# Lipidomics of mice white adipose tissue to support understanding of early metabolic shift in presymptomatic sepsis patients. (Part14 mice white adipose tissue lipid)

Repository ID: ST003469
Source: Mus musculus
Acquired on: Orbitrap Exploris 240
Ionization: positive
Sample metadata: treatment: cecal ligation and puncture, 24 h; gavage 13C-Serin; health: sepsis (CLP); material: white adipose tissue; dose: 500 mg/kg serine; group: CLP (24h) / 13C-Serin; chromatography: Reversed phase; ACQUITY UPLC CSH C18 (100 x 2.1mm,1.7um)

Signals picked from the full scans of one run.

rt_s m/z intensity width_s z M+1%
658 834.220 8.2e6 10 1 79
659 676.588 1.6e7 14 1 46
659 690.603 6.0e6 13 1 47
660 656.473 1.9e7 14 - -
660 1256.002 1.4e7 12 - -
660 720.590 7.1e6 10 1 47
660 634.540 7.9e8 9 1 44
660 639.496 9.5e7 13 1 43
660 617.514 3.0e7 10 1 43
660 337.274 1.0e7 9 1 28
660 599.503 9.9e6 10 - -
660 660.556 6.5e6 9 1 55
661 662.572 4.5e7 13 1 46
662 202.078 6.3e6 10 - -
663 744.554 6.5e7 9 1 47
663 655.470 4.4e7 14 - -
663 1257.006 1.3e7 12 1 49
663 657.473 6.1e6 14 1 32
663 774.601 5.8e6 11 1 50
663 600.506 4.2e6 10 - -
663 812.616 1.5e7 10 1 53
663 1044.204 4.6e6 27 - -
667 776.559 3.9e6 12 1 51
676 1045.204 4.3e6 27 1 100
682 800.616 4.1e6 15 1 51
691 834.220 2.4e7 11 1 78
710 660.556 3.9e6 11 1 44
711 800.616 1.0e7 14 1 50
724 752.559 6.4e6 13 1 49
731 759.638 4.7e6 13 1 46
732 984.237 6.6e6 12 1 97
739 762.601 5.2e6 14 1 45
741 684.203 1.3e7 11 1 66
756 584.525 5.6e6 10 1 40
757 920.329 4.8e6 10 1 84
758 892.298 8.5e7 11 1 85
758 589.480 6.6e6 11 1 37
760 811.669 6.1e6 12 1 56
762 788.616 5.4e7 14 1 50
765 908.239 9.1e6 12 1 87
770 1012.268 5.0e6 9 - -
770 1014.267 4.1e6 9 1 63
773 1041.300 6.0e6 12 - -
775 1040.299 6.3e6 12 - -
786 1012.268 5.1e6 6 1 96
786 984.237 2.8e7 7 1 92
786 1042.298 5.9e6 7 - -
787 676.552 6.9e6 5 1 43
787 1101.266 4.2e6 4 - -
789 652.588 1.2e7 5 1 41
790 610.540 7.6e8 4 1 42
790 615.496 1.3e8 5 1 40
790 631.470 3.7e7 5 1 38
790 1208.003 3.3e7 5 1 83
790 313.274 2.7e7 4 1 21
790 337.274 1.9e7 4 1 22
790 593.514 1.8e7 4 1 40
790 639.575 8.3e6 4 1 20
790 575.503 4.1e7 5 1 43
790 774.253 3.3e7 4 1 75
790 667.176 1.2e7 4 1 62
790 757.226 8.6e6 4 1 68
792 1128.370 6.6e7 5 1 103
792 359.028 5.7e6 4 - -
792 1113.334 5.1e6 5 - -
792 1075.458 4.8e6 3 - -
792 299.062 4.5e6 4 - -
792 1037.271 4.5e6 4 1 94
792 1093.235 4.1e6 5 - -
793 1072.308 1.1e9 4 1 105
793 202.078 2.8e7 6 1 12
793 1100.337 2.3e7 4 1 93
793 1114.350 1.6e7 4 1 102
793 1073.156 9.6e6 4 1 79
793 1234.019 7.2e6 3 1 78
793 1039.268 6.0e6 3 - -
793 1073.186 5.5e6 4 - -
793 355.070 5.5e6 4 - -
793 1094.237 4.5e6 3 1 87
793 1075.184 3.9e6 3 - -
794 1040.300 1.5e7 4 1 103
794 203.086 4.6e6 6 - -
794 984.237 4.3e7 8 1 91
794 969.208 9.3e6 4 1 64
794 967.210 7.6e6 5 1 92
795 848.272 6.9e7 3 1 82
795 746.569 2.6e7 4 1 49
795 814.633 1.3e7 5 1 43
795 1058.256 9.1e6 3 1 71
795 636.556 1.6e9 4 1 44
795 641.511 1.7e8 5 1 42
795 601.519 6.3e7 5 1 41
795 619.530 4.4e7 4 1 46
795 657.485 4.1e7 6 1 41
795 1260.034 4.0e7 5 1 85
795 664.587 2.9e7 5 1 43
795 339.289 2.2e7 4 1 21
795 337.274 2.1e7 4 1 25
795 662.572 1.4e7 4 1 51
796 692.618 4.3e6 5 1 48
797 678.604 1.6e7 5 1 43
799 774.253 5.1e6 4 1 70
799 773.653 4.3e6 5 1 49
800 536.613 6.0e6 3 1 41
802 662.572 1.2e7 4 1 44
803 908.239 7.3e6 4 1 75
804 1044.204 1.8e7 5 1 94
804 1100.267 1.2e7 5 1 106
805 1134.254 1.0e7 6 1 109
805 1190.316 5.1e6 5 - -
805 802.632 6.8e6 5 1 43
805 1191.317 6.3e6 5 1 90
805 1195.222 4.5e6 33 1 95
807 667.528 6.3e6 5 1 45
807 799.669 6.2e6 4 1 52
807 744.206 4.2e6 4 1 72
807 924.270 6.9e6 4 1 83
808 629.512 4.5e6 4 - -
810 984.237 5.5e7 4 1 91
810 1040.299 1.7e7 4 1 97
810 786.308 9.8e6 4 1 70
810 1026.284 6.8e6 4 1 91
810 991.187 4.1e6 4 1 59
811 1012.267 9.6e6 4 1 85
813 924.270 4.5e7 3 1 86
813 629.512 5.1e6 4 1 42
813 952.301 4.3e6 3 1 85
814 624.556 7.5e6 4 1 42
815 966.317 2.7e8 3 1 92
815 1023.380 1.1e7 3 1 85
815 1022.380 1.0e7 3 - -
815 994.348 6.3e6 3 1 89
815 730.574 3.9e6 5 1 49
816 982.258 2.4e7 3 1 86
816 1038.320 4.9e6 3 - -
816 650.572 8.1e6 5 1 56
816 1039.320 6.3e6 3 - -
816 655.527 4.5e6 4 1 53
817 1174.356 2.8e7 3 1 114
817 203.086 4.7e6 4 - -
817 1173.341 4.0e6 3 - -
818 1146.327 1.0e9 4 1 111
818 1202.389 8.8e7 3 1 102
818 202.078 2.1e7 4 1 9
818 1188.369 1.5e7 4 1 108
818 1147.158 7.2e6 3 1 102
818 1148.191 6.3e6 3 - -
818 1167.255 5.8e6 3 1 116
818 1148.460 5.7e6 3 - -
818 1113.285 5.3e6 3 - -
818 1147.196 5.0e6 3 - -
818 780.591 4.9e6 4 1 41
818 359.029 4.8e6 4 1 27
818 1187.353 4.5e6 4 - -
818 1111.290 3.9e6 3 1 60
818 299.062 3.9e6 4 - -
818 813.684 1.2e8 5 1 51
818 835.666 1.4e7 4 1 51
819 652.551 5.7e6 4 1 46
820 787.669 8.9e7 5 1 54
820 924.270 1.5e7 5 1 86
820 809.651 1.0e7 4 1 52
820 758.222 3.1e7 3 1 74
820 814.284 4.0e6 3 1 76
821 591.496 3.1e7 3 1 42
821 586.541 1.9e7 3 1 40
821 1160.002 1.7e7 3 1 76
821 1134.255 1.4e7 6 1 107
821 1191.314 9.9e6 4 1 98
821 607.470 9.4e6 3 1 35
821 1190.311 8.3e6 5 - -
821 816.648 4.6e6 8 1 52
822 678.567 1.7e7 5 1 45
822 551.503 1.1e7 4 1 39
822 683.523 4.4e6 4 1 40
822 684.239 3.9e6 3 1 54
823 1186.018 8.4e6 3 1 74
823 742.281 6.9e6 3 1 70
823 1386.193 4.0e6 5 1 132
824 1212.034 3.7e7 3 1 81
824 633.486 2.2e7 4 1 43
824 654.603 7.7e6 4 1 50
825 612.556 2.4e8 3 1 42
825 617.512 7.4e7 4 1 42
825 577.519 4.1e7 4 1 41
825 595.530 1.3e7 3 1 43
825 313.274 1.1e7 3 1 18
825 680.481 4.0e6 18 1 48
826 922.291 5.8e7 3 1 88
826 704.582 3.9e7 3 1 50
826 662.572 1.4e7 4 1 50
826 1296.144 7.7e6 3 1 123
826 1352.206 6.9e6 3 1 131
826 760.645 6.3e6 4 1 50
826 709.539 3.9e6 4 1 48
826 1238.049 1.5e7 3 1 82
827 980.332 8.0e6 4 1 87
828 924.271 5.7e7 3 1 92
828 688.611 4.1e6 4 1 36
828 1242.173 3.8e6 3 1 42
828 638.572 4.2e8 4 1 44
828 643.527 8.0e7 5 1 43
828 603.534 3.2e7 4 1 42
828 1264.065 3.0e7 4 1 90
828 659.501 2.7e7 5 1 47
828 339.289 2.1e7 5 1 25
828 621.545 1.3e7 4 1 44
828 666.603 1.2e7 4 1 46
829 680.619 1.2e7 5 1 48
829 663.454 5.7e6 33 1 52
829 1058.255 4.5e6 5 1 91
832 1236.177 2.4e7 8 1 115
832 1176.210 2.1e7 6 1 116
832 1292.239 1.6e7 5 1 123
832 1232.273 1.3e7 5 1 113
832 1076.286 9.9e6 3 - -
832 1086.160 4.2e6 3 1 99
832 1074.287 1.0e7 3 - -
832 815.699 4.9e6 5 1 44
833 664.588 8.8e7 3 1 45
833 1026.193 3.5e7 3 1 94
833 1290.080 6.1e6 4 1 100
834 669.543 2.6e7 4 1 47
834 685.517 9.6e6 4 1 46
834 692.619 6.6e6 3 1 44
834 706.635 5.2e6 3 1 54
835 646.613 5.8e6 4 1 50
836 736.543 1.9e7 57 1 56
837 1220.346 7.2e8 3 1 117
837 1277.408 8.6e7 3 1 97
837 1276.408 6.7e7 3 - -
837 202.078 1.5e7 4 1 11
837 1075.288 1.4e7 4 1 92
837 1248.374 1.3e7 3 1 110
837 1262.385 1.2e7 3 1 121
837 1074.287 1.1e7 5 - -
837 1131.350 8.4e6 5 1 96
837 1130.349 6.8e6 4 - -
837 1242.275 5.3e6 3 1 102
837 1221.199 4.9e6 3 3 119
837 1222.198 4.9e6 3 3 120
837 1261.372 4.3e6 3 - -
837 1241.273 4.1e6 3 - -
837 1187.306 4.0e6 3 1 51
837 1134.254 7.3e6 5 1 98
837 1117.242 5.1e6 3 1 90
837 1174.304 4.5e6 3 1 50
837 1116.243 3.9e6 4 - -
838 1190.315 8.3e6 5 1 108
839 801.684 3.4e7 5 1 53
839 1040.336 2.0e8 3 1 98
839 1096.399 1.1e7 3 1 96
839 1293.240 8.0e6 4 1 103
839 1236.176 7.3e6 3 1 107
839 1240.175 4.2e6 3 - -
841 1057.277 1.3e7 3 1 93
841 1056.276 1.3e7 3 - -
841 860.326 1.0e7 3 1 78
843 1176.210 5.4e7 4 1 110
843 1232.272 1.6e7 4 1 114
843 1204.239 4.6e6 5 1 103
843 1074.287 1.1e7 5 1 101
843 1130.350 6.0e6 5 1 112
845 652.588 3.9e6 4 1 46
848 1116.243 4.3e7 3 1 108
848 1172.306 1.0e7 3 1 110
848 732.614 7.0e6 4 1 51
848 1326.229 5.9e6 10 1 125
849 996.310 2.9e7 3 1 93
850 1176.210 3.0e7 4 1 113
850 1232.273 1.3e7 4 1 108
851 680.583 1.8e7 3 1 45
851 832.240 1.6e7 3 1 78
851 685.538 6.5e6 3 1 41
851 736.644 4.0e6 4 1 53
851 701.512 3.9e6 3 1 40
852 966.226 1.7e7 3 1 89
852 816.300 5.7e6 4 1 61
853 1294.365 4.8e8 3 1 126
853 1350.426 5.1e7 4 1 125
853 706.598 1.7e7 5 1 50
853 202.078 1.2e7 3 1 10
853 1322.396 1.1e7 3 1 117
853 711.554 5.0e6 5 1 50
853 1295.568 4.0e6 3 1 106
853 1317.294 4.0e6 3 1 85
854 1336.402 8.0e6 4 1 130
855 815.700 3.7e7 5 1 53
855 837.682 3.9e6 4 1 67
857 619.527 2.8e7 4 1 44
857 614.572 2.3e7 3 1 41
857 1216.065 1.6e7 3 1 80
857 579.535 1.2e7 3 1 41
857 635.501 7.7e6 4 1 38
857 1268.259 7.5e6 7 - -
858 1270.257 3.8e6 7 1 62
858 1056.275 1.0e7 5 1 101
859 1114.355 1.5e8 3 1 109
859 1170.417 1.2e7 3 1 113
859 1144.385 4.1e6 3 1 60
860 640.588 1.5e7 5 1 45
860 645.543 1.1e7 5 1 44
860 666.603 1.9e7 4 1 41
860 661.517 4.0e6 5 1 41
861 671.559 1.0e7 5 1 48
861 1130.295 7.2e6 3 1 113
864 648.629 8.3e6 4 1 53
864 670.611 5.3e6 4 1 46
866 934.345 7.5e6 3 1 86
866 1266.261 6.0e6 16 1 117
866 1269.259 5.7e6 19 - -
866 692.619 4.4e6 5 1 46
867 666.603 6.1e6 4 1 47
867 1384.289 4.2e6 16 1 81
868 1368.384 3.3e8 4 1 128
868 1424.446 4.2e7 3 1 140
868 1070.328 1.6e7 3 1 105
868 1396.411 9.5e6 4 1 126
868 1056.276 6.3e6 5 1 99
868 1410.421 6.3e6 4 1 127
869 202.078 4.7e6 4 1 9
875 906.259 8.2e6 4 1 81
875 592.676 4.3e6 4 1 43
876 1323.323 3.8e6 18 1 103
877 1188.373 1.1e8 4 1 115
877 1244.436 1.1e7 4 1 118
877 682.598 4.7e6 4 1 44
878 708.614 5.3e6 5 1 47
879 1206.302 6.4e6 5 1 95
879 1204.314 4.0e6 4 1 116
882 1442.403 1.9e8 3 1 134
882 1498.464 9.1e6 4 1 115
882 1470.429 4.1e6 4 1 126
885 1144.347 8.7e6 3 1 103
886 1008.364 6.0e6 3 1 89
888 647.559 1.2e7 4 1 43
888 642.603 1.0e7 4 1 42
888 663.533 4.1e6 5 1 40
888 1272.128 4.0e6 3 1 86
892 1262.393 7.4e7 3 1 119
892 1318.455 7.7e6 4 1 121
894 980.278 4.6e6 4 1 99
898 699.596 1.7e7 6 1 47
898 1308.216 4.8e6 4 1 122
898 772.685 1.8e7 7 1 51
898 721.578 9.6e6 9 1 50
900 1219.367 5.5e6 3 1 106
900 1218.366 4.4e6 3 - -
904 1082.383 4.4e6 3 1 103
906 1336.411 4.3e7 3 1 126
906 1392.474 5.7e6 3 1 130
906 812.655 4.2e6 4 1 62
914 1467.006 6.0e6 4 1 90
918 1410.430 3.0e7 3 1 138
918 1466.492 4.6e6 3 1 145
929 1484.449 1.4e7 3 1 140
929 816.708 6.9e6 5 1 56
933 842.723 8.5e6 6 1 58
933 847.679 4.2e6 6 1 55
935 915.265 5.5e6 3 2 168
936 868.739 2.4e7 5 1 61
936 873.694 9.3e6 4 1 61
936 889.668 5.9e6 4 1 59
936 910.786 3.9e6 5 1 65
937 924.800 5.0e6 6 1 64
939 894.754 4.7e7 4 1 66
939 899.710 1.5e7 4 1 63
939 950.817 1.4e7 4 1 67
939 915.684 9.6e6 4 1 60
939 936.802 8.2e6 4 1 66
939 922.786 6.7e6 4 1 66
945 952.275 5.7e6 3 2 185
947 792.708 4.3e6 5 1 55
947 823.679 6.1e6 5 1 55
948 818.723 1.7e7 5 1 58
948 874.784 7.0e6 5 1 54
949 920.770 5.7e6 5 1 64
949 849.694 1.5e7 5 1 57
949 865.668 6.9e6 5 1 63
950 900.800 1.9e7 5 1 59
950 886.786 9.3e6 5 1 68
951 844.739 6.8e7 5 1 57
952 926.816 4.1e7 7 1 65
952 875.710 2.7e7 5 1 64
952 912.802 2.2e7 5 1 65
952 891.684 1.3e7 5 1 59
952 870.755 1.9e8 5 1 61
953 989.784 1.2e7 3 2 134
953 989.283 6.0e6 3 - -
954 202.078 6.6e6 7 1 10
954 896.770 4.5e8 5 1 63
954 938.817 3.4e7 5 1 69
955 952.833 7.8e7 4 1 69
955 901.725 3.6e7 5 1 62
955 924.801 2.6e7 5 1 64
955 917.700 1.6e7 6 1 65
956 700.628 1.1e7 7 1 46
957 756.690 8.0e6 6 1 52
957 920.770 4.2e6 4 - -
958 922.785 7.2e6 7 1 68
